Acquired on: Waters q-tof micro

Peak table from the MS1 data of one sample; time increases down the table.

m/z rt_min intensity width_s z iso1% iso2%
973.653 6.31 1.8e3 3 1 65 -
838.556 6.31 1.5e3 3 - - -
878.668 6.32 4.7e3 2 1 59 25
842.711 6.32 4.6e3 3 1 29 -
1025.771 6.32 2.5e3 3 - - -
692.665 6.32 5.6e3 3 1 49 -
850.636 6.32 2.9e3 1 - - -
876.727 6.33 2.2e3 1 - - -
656.631 6.33 2.0e3 2 - - -
674.635 6.33 1.8e3 3 - - -
846.683 6.33 1.4e3 2 - - -
976.765 6.33 2.2e3 2 - - -
657.630 6.33 1.4e3 3 - - -
760.588 6.33 1.9e3 7 - - -
948.741 6.34 6.0e3 4 1 61 24
696.627 6.34 1.9e3 4 1 39 -
879.666 6.34 1.8e3 2 - - -
874.632 6.34 1.8e3 3 1 40 -
905.709 6.34 1.7e3 1 - - -
904.729 6.34 2.0e3 3 - - -
974.759 6.34 9.0e3 7 - - -
852.649 6.34 9.0e3 3 - - -
709.512 6.35 1.4e3 6 - - -
922.727 6.35 2.6e3 9 1 78 35
666.650 6.35 2.0e3 2 - - -
664.459 6.36 2.5e3 4 - - -
671.540 6.36 2.1e3 2 1 43 -
1076.807 6.36 1.9e3 2 1 73 31
680.668 6.36 1.1e4 2 1 45 16
655.562 6.36 1.9e3 2 - - -
660.570 6.36 1.0e4 3 1 55 24
880.717 6.37 5.7e3 2 1 57 25
839.714 6.37 1.5e3 2 - - -
860.698 6.37 2.4e3 4 - - -
840.642 6.37 2.1e3 1 - - -
186.222 6.37 1.5e3 10 - - -
824.615 6.38 2.0e3 2 1 48 -
1050.791 6.38 6.4e3 3 1 66 -
693.678 6.38 1.4e3 2 - - -
858.698 6.40 7.5e3 3 1 61 -
